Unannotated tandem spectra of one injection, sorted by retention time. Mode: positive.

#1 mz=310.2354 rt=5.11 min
99.076:637
123.117:874
159.139:400
179.103:437
190.155:225
193.154:587
220.946:500
235.090:700
248.104:574
261.098:612
268.164:999
269.939:375
275.203:262
291.173:462
291.210:125
304.181:250
308.267:587
310.237:824

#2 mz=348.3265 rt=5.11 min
91.056:983
93.069:596
103.075:886
110.968:516
129.109:613
133.113:403
145.056:919
145.099:500
165.092:613
203.122:548
220.034:919
231.070:532
235.130:645
246.062:661
252.234:677
256.267:693
271.166:419
289.214:838
305.173:613
309.137:790
320.158:742
328.186:483
329.206:483
337.972:339
346.245:999
346.306:693

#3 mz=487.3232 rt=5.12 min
89.892:98
97.102:88
102.064:68
177.091:61
230.250:68
236.110:78
252.206:89
269.196:65
277.183:91
295.106:76
298.271:65
299.082:60
301.143:58
313.967:60
326.211:61
346.108:88
352.886:63
356.275:66
374.280:75
377.991:68
401.261:60
445.199:60
451.000:71
459.300:70
476.134:71
485.310:73
485.349:76
487.323:999

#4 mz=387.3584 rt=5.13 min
86.116:83
94.960:72
113.071:97
120.095:85
139.047:78
159.119:91
160.096:200
162.017:68
218.761:83
220.137:101
223.068:118
254.292:76
265.134:91
268.262:999
269.269:87
275.827:64
284.250:72
306.958:70
322.300:74
323.132:107
325.938:62
358.174:70
369.050:91
372.186:89
375.208:80
385.233:184
385.299:74
387.359:613

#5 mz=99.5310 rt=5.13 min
79.019:999
80.014:714

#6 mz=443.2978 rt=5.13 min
95.085:129
136.919:88
158.999:127
187.112:103
227.058:88
245.146:92
251.139:90
283.064:90
312.246:101
314.122:120
314.877:94
315.152:103
321.786:116
322.312:118
328.172:94
332.887:95
340.325:112
344.164:94
345.719:105
353.207:94
360.151:107
375.902:112
378.155:133
402.657:101
441.234:131
441.292:109
441.727:112
443.295:999

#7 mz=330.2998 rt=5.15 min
87.049:186
95.085:335
97.107:211
112.075:186
123.115:182
130.099:190
147.974:190
155.108:211
176.996:200
215.129:200
218.938:193
230.255:204
232.024:197
244.089:208
255.241:193
264.269:405
274.168:190
277.220:182
277.262:186
279.093:208
290.159:204
294.277:999
295.276:430
297.135:197
311.214:215
312.289:718
328.157:182
330.300:405

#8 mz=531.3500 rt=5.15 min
85.030:51
121.095:45
149.096:42
193.132:50
221.136:47
221.160:47
245.138:50
250.151:52
273.131:45
303.113:42
322.115:39
334.078:41
341.076:45
349.193:38
382.868:45
388.163:49
391.209:47
395.161:39
404.035:39
431.033:41
466.295:42
469.246:40
484.123:40
491.137:47
496.059:51
521.335:39
527.940:51
531.349:999

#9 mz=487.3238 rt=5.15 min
115.075:55
138.099:59
149.021:97
149.130:52
161.052:65
169.108:84
200.160:52
216.116:64
222.178:58
239.111:58
241.146:58
259.055:52
277.103:59
301.150:71
317.112:57
327.686:67
336.996:61
345.202:57
374.277:70
424.865:54
430.211:64
437.290:70
445.237:55
446.089:57
468.295:54
469.268:58
485.290:54
487.322:999

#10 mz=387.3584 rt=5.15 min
90.885:129
115.036:112
120.110:105
149.021:101
160.103:146
176.119:93
181.078:99
189.087:110
205.875:144
217.754:90
226.172:84
230.258:118
268.264:846
269.218:97
269.269:157
269.319:95
270.268:97
291.200:88
300.157:90
301.098:86
316.885:103
325.238:84
331.126:116
368.161:112
378.281:123
381.010:84
385.265:88
387.356:999

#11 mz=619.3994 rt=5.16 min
79.942:62
133.090:82
157.096:66
166.057:58
197.046:59
203.148:64
227.955:59
267.179:60
269.965:60
293.213:63
365.141:63
373.212:72
385.183:55
387.826:75
411.236:71
431.190:55
440.770:70
446.261:59
461.323:60
487.046:55
511.653:59
559.317:56
560.192:74
560.315:68
565.170:64
572.047:56
593.144:56
619.403:999

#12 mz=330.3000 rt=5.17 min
93.069:256
94.069:211
113.095:282
155.093:269
161.057:359
193.123:237
197.079:282
199.173:275
211.203:192
225.174:243
227.055:301
229.218:250
246.184:179
247.115:179
251.234:230
254.251:275
263.272:327
264.264:224
273.128:250
274.255:211
290.179:250
294.279:999
300.918:282
306.931:282
311.049:288
311.221:250
311.772:333
312.294:179

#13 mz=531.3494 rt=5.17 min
97.067:63
141.114:71
199.134:56
239.105:52
319.116:56
319.180:61
320.208:47
324.973:59
343.165:50
346.819:69
355.251:57
387.113:57
396.241:50
407.436:61
419.210:51
420.686:52
420.902:43
425.206:43
429.333:61
432.181:45
437.461:51
439.281:45
454.144:51
503.217:46
515.303:46
528.287:66
529.352:231
531.353:999

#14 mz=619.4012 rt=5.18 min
123.082:72
140.067:82
191.045:70
207.225:67
227.112:78
234.128:90
238.147:67
250.154:87
263.114:61
269.195:84
279.133:75
297.190:60
334.147:72
370.688:64
377.122:75
383.101:70
393.175:63
409.305:67
418.217:72
446.728:90
447.106:64
474.946:66
505.298:70
572.270:66
577.191:63
599.769:85
603.360:61
619.399:999

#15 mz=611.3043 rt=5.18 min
83.047:156
163.093:146
173.094:178
183.183:195
190.125:211
191.103:152
208.168:130
225.114:126
227.127:130
249.111:126
292.117:130
301.108:133
329.192:156
350.246:133
384.176:133
394.225:140
422.258:126
423.189:191
438.222:175
498.809:159
511.198:165
522.289:156
564.215:159
600.320:165
601.320:152
608.365:234
609.326:204
611.305:999

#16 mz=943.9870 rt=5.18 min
175.041:193
177.086:157
212.054:161
290.101:212
413.246:173
426.806:161
429.152:157
473.158:157
478.307:193
485.296:169
487.169:208
501.264:150
505.351:145
532.295:150
535.107:153
537.184:150
544.910:165
550.378:157
606.285:165
672.682:169
688.178:205
689.180:165
724.382:185
765.779:169
779.339:173
847.727:244
855.010:224
943.986:999

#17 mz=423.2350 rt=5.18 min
153.091:425
155.108:370
191.141:385
218.097:315
228.108:307
236.134:220
237.138:299
240.226:322
251.124:637
252.130:330
258.963:315
269.146:236
271.084:330
285.146:338
310.239:259
313.907:291
324.091:252
335.414:228
356.088:346
360.217:228
368.165:267
378.154:236
391.146:299
393.451:259
401.181:315
421.251:299
421.298:409
423.235:999

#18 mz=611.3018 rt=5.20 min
197.079:181
198.043:161
201.106:173
225.141:165
227.120:161
277.173:189
310.138:181
313.157:177
320.182:177
329.210:169
341.153:161
346.982:173
359.960:210
391.725:189
393.265:161
405.135:193
417.282:201
423.203:519
426.667:226
441.049:161
476.894:161
511.337:181
539.295:193
551.200:173
552.176:226
575.271:205
609.327:262
611.304:999

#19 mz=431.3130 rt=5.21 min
93.072:207
108.975:211
135.050:337
140.039:215
163.113:189
166.052:218
178.072:170
195.071:170
201.154:174
203.167:141
209.147:196
221.118:237
227.129:174
234.137:178
240.226:181
241.275:144
254.247:833
255.249:333
283.824:155
298.273:999
299.275:281
305.142:185
371.239:211
373.108:148
385.651:204
390.154:155
395.216:196
429.326:189

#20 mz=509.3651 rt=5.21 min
89.057:770
109.047:901
111.052:950
115.079:982
134.062:720
139.118:753
151.094:819
163.080:868
163.108:835
165.177:704
229.202:966
239.114:802
256.064:835
277.182:852
279.825:966
294.078:852
297.145:999
306.265:770
346.308:704
371.212:917
380.260:737
381.137:802
457.167:704
462.498:720
465.321:802
494.262:901
506.319:852
506.790:704

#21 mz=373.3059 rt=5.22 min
90.993:49
100.072:47
109.060:43
113.061:49
118.081:54
134.997:47
164.929:40
175.215:35
194.843:54
218.273:44
228.033:48
237.276:42
245.832:43
254.127:36
254.249:999
255.250:183
263.989:56
264.028:48
268.261:57
296.947:43
298.273:48
307.105:38
353.271:46
354.236:58
371.235:37
371.262:53
371.350:41
373.306:237

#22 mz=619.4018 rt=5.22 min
90.885:70
161.127:75
170.116:72
217.120:90
263.140:66
274.889:72
291.159:64
294.211:62
299.058:66
307.206:62
311.267:75
333.202:91
341.153:64
346.948:70
347.186:61
381.165:66
387.262:72
419.243:66
447.236:80
453.314:62
471.295:75
473.305:70
501.255:74
506.810:64
525.927:62
548.779:83
557.212:74
619.404:999

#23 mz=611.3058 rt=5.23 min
117.110:172
125.096:191
135.050:164
209.023:175
213.159:168
251.133:198
265.209:179
267.087:175
268.256:393
359.180:179
369.207:217
407.279:198
409.180:164
416.210:175
423.194:221
423.276:175
455.264:198
470.276:179
495.257:195
501.220:164
502.302:221
516.365:191
534.118:168
545.318:175
570.297:164
593.347:172
609.343:305
611.301:999

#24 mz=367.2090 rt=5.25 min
89.062:113
135.114:91
139.076:89
147.080:86
188.929:113
204.073:156
219.053:140
247.121:81
249.183:99
250.132:94
254.157:169
267.244:78
268.262:999
271.137:105
323.243:137
325.658:124
327.210:97
327.880:99
329.250:91
331.220:115
345.235:89
349.208:121
365.145:83
365.183:102
365.221:124
365.316:89
365.441:110
367.209:642

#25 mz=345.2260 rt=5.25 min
86.018:504
105.035:512
111.044:999
115.068:361
129.054:462
130.060:361
136.127:403
141.128:437
149.060:361
163.148:395
176.901:386
197.138:395
199.145:395
199.169:747
203.117:336
223.151:445
226.207:378
240.233:562
254.145:411
255.142:487
263.150:470
263.288:336
297.218:411
301.177:487
314.182:411
327.187:470
327.220:470
343.232:386

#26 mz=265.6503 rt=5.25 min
95.087:369
97.102:453
98.985:423
111.115:330
125.094:353
151.941:215
156.979:315
189.062:430
202.961:207
231.070:138
244.232:469
245.131:377
250.157:300
250.192:246
251.745:138
253.085:307
253.997:100
254.143:999
254.219:269
254.247:92
254.733:115
254.803:307
254.838:115
255.154:338
262.972:315
263.121:369
263.152:469
263.256:323

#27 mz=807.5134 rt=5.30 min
112.139:33
126.049:36
135.117:33
161.079:33
268.262:72
269.271:45
286.757:29
290.247:232
290.280:41
291.251:57
303.124:34
324.055:27
335.302:181
336.302:59
389.398:26
392.307:28
393.237:34
393.310:999
394.310:264
395.312:78
396.243:45
437.193:34
438.196:33
454.186:30
487.221:30
666.788:28
673.141:32
790.299:26

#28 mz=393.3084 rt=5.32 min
110.078:54
122.987:46
123.080:43
126.049:68
128.061:56
163.054:62
169.090:48
178.120:58
237.107:41
238.186:49
248.201:39
268.263:103
279.199:38
281.194:71
290.246:165
329.228:41
332.172:38
335.301:154
336.296:46
349.319:39
353.148:43
356.178:39
360.292:40
377.249:41
383.704:48
385.807:47
391.240:57
393.311:999

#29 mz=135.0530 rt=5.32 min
91.056:322
97.994:376
110.550:404
135.051:999

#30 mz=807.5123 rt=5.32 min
126.059:65
137.830:83
244.119:61
245.037:68
268.263:132
290.245:96
291.248:115
323.247:75
330.691:65
335.304:146
336.303:114
349.327:61
357.436:70
393.308:999
394.312:664
395.314:80
411.198:61
413.274:61
417.245:72
429.221:61
437.196:201
438.203:69
559.274:72
633.738:84
687.833:86
804.493:66
805.410:63
805.450:65

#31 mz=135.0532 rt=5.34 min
93.071:133
93.197:142
115.042:183
135.052:999

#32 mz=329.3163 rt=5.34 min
85.870:38
115.143:54
121.100:66
129.123:76
135.052:71
138.071:107
148.989:231
161.137:76
180.007:56
194.117:87
209.187:58
238.982:46
241.210:51
254.136:74
260.074:48
261.024:71
267.139:36
268.264:999
269.181:48
269.264:393
270.815:33
270.986:46
271.058:38
289.156:66
293.212:53
309.220:50
327.210:74
329.316:428

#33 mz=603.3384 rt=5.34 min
97.103:389
124.083:195
143.103:258
171.100:561
189.117:292
193.098:202
227.126:677
227.162:247
238.948:202
241.896:183
279.103:254
289.187:195
321.155:195
339.205:243
362.186:217
397.219:385
399.172:206
401.261:232
411.222:180
415.231:999
416.230:397
559.759:210
567.318:296
568.322:254
584.307:183
585.328:905
586.325:363
588.334:217

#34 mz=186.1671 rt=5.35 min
114.091:305
116.970:269
128.944:376
132.094:142
142.123:397
155.086:255
156.143:347
184.075:468
186.167:999

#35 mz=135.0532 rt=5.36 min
76.906:297
93.037:640
123.966:366
124.055:374
133.039:305
135.052:999

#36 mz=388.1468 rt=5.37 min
123.082:224
154.926:336
157.123:196
161.062:243
177.049:205
185.086:224
201.123:196
202.106:210
239.133:411
245.149:318
252.841:201
257.141:336
258.105:233
261.169:229
268.259:303
270.279:201
275.151:215
303.075:308
305.111:509
336.686:210
341.130:999
359.140:490
360.145:224
360.677:257
365.126:775
375.054:205
379.714:257
383.151:215

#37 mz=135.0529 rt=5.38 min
115.973:367
135.052:999

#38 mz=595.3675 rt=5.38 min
125.098:60
148.980:61
149.062:60
183.176:61
203.125:69
206.061:63
269.136:61
277.176:61
302.173:63
311.128:131
312.123:86
313.123:62
327.196:66
329.164:67
340.705:89
353.139:108
418.206:62
419.203:63
425.299:61
426.996:69
482.217:69
551.377:133
552.380:95
573.680:76
593.242:62
593.317:101
593.394:88
595.368:999

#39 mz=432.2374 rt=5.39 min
118.088:218
119.085:999
135.062:312
135.082:260
136.918:237
138.907:298
151.112:218
152.052:241
189.112:251
199.988:208
257.129:223
258.144:256
260.913:223
274.257:232
275.164:218
276.177:246
298.275:421
343.118:388
343.151:241
359.161:317
364.138:497
367.148:289
371.156:289
382.176:270
384.138:298
390.160:241
415.211:691
430.237:275

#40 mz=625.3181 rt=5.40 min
95.083:157
215.126:133
227.123:148
241.106:121
267.117:145
282.272:133
311.123:236
322.211:124
333.141:195
335.141:154
339.161:136
341.186:136
356.133:130
369.154:139
390.137:121
415.246:183
419.231:151
437.210:337
438.215:165
446.258:127
483.270:127
489.226:154
531.241:127
609.326:130
621.274:133
623.344:293
623.532:133
625.319:999

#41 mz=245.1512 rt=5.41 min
135.055:375
135.073:71
161.087:209
203.033:340
205.134:158
226.184:205
227.103:115
227.194:209
236.092:138
245.148:999

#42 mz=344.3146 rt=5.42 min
83.050:202
110.059:215
136.924:197
143.035:170
155.140:170
162.023:202
190.128:336
190.949:170
211.207:175
225.221:188
235.200:211
240.230:211
241.233:448
278.282:484
278.318:251
288.258:202
290.285:175
298.155:224
308.294:999
309.290:188
311.242:229
320.051:211
325.214:188
326.308:246
327.124:260
327.194:354
327.294:175
329.236:188

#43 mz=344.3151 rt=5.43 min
83.083:307
111.115:283
120.953:415
123.120:397
135.057:361
165.164:259
169.088:349
171.106:343
189.101:277
189.120:271
193.097:295
199.128:289
211.202:337
234.161:391
240.237:415
254.251:307
278.283:927
285.096:379
290.283:415
301.727:289
308.295:999
309.245:313
309.298:548
309.868:277
326.305:451
327.198:559
333.261:301
342.384:301

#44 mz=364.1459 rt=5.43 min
109.097:462
120.931:512
136.922:319
157.099:369
170.856:369
174.944:395
239.130:277
243.160:344
248.123:277
257.148:428
263.072:336
276.124:269
283.915:353
305.101:252
306.217:336
321.144:369
323.122:646
323.169:378
326.046:285
341.132:999
341.173:302
341.903:428
342.135:302
345.247:260
347.156:260
354.435:260
355.750:353
359.155:395

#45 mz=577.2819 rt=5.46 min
142.941:219
164.080:107
167.100:93
171.106:93
207.136:114
232.779:124
236.165:95
244.216:93
255.120:90
292.172:116
296.813:103
311.127:999
312.125:101
313.118:170
314.172:103
328.244:109
329.134:109
418.694:101
433.175:93
445.136:99
486.590:103
528.293:126
538.305:88
543.885:93
558.324:107
560.386:88
575.318:122
575.373:219

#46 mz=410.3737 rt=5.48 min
140.916:208
141.124:195
142.125:234
149.053:199
149.113:199
195.010:221
210.184:212
233.229:203
239.222:217
257.049:234
261.095:190
265.183:190
273.007:217
277.259:221
288.201:186
311.867:203
321.330:203
333.322:203
340.305:190
350.341:248
358.317:500
361.144:199
367.350:230
376.324:791
377.311:217
393.341:248
408.247:225
410.374:999

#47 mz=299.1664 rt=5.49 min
98.109:111
109.102:153
135.119:119
199.196:136
201.140:51
206.804:114
211.203:119
230.080:145
236.238:102
237.227:40
239.228:102
240.226:105
244.166:37
252.266:71
254.187:94
257.301:114
261.221:116
263.069:142
264.273:150
270.145:159
282.281:999
282.336:128
282.807:37
283.285:125
285.103:65
297.249:128
297.297:43

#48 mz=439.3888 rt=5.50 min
87.041:48
95.083:44
120.101:103
125.091:49
153.125:58
160.956:50
172.947:43
251.165:44
269.180:70
293.209:57
297.207:71
315.128:87
320.295:999
321.296:325
321.347:55
322.304:51
327.905:48
333.141:74
351.147:99
371.097:44
374.167:44
379.454:49
390.435:46
393.120:67
399.093:49
413.136:49
437.205:54
439.391:701

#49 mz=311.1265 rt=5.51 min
106.034:115
111.113:121
127.077:113
142.936:333
147.087:86
149.057:121
155.135:129
161.057:70
175.070:86
186.172:105
195.135:110
217.114:148
238.884:115
253.158:89
253.252:72
254.051:110
254.895:81
257.196:94
268.194:56
268.262:110
281.137:107
282.295:115
295.126:137
295.222:86
307.161:78
309.130:89
309.198:113
311.125:999

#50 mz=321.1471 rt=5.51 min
85.104:132
125.936:143
135.054:146
154.930:73
157.083:190
167.105:183
176.201:91
183.177:179
185.094:150
235.200:99
247.165:139
259.946:106
261.147:146
263.204:380
265.167:143
273.194:128
276.197:110
301.212:113
305.181:271
315.297:99
317.930:37
319.048:59
321.148:999

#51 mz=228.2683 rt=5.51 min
105.033:125
109.101:159
116.955:148
125.014:114
145.934:128
189.123:88
193.162:137
203.931:157
209.196:108
210.952:97
211.171:157
212.172:51
214.756:108
228.270:999

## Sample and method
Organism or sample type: Homo sapiens
MS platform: maXis
Material: hand skin swab
Method: C18 reverse phase, ESI positive, maXis
Clinical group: healthy
Extract: ethanol-water (1:1)
Project: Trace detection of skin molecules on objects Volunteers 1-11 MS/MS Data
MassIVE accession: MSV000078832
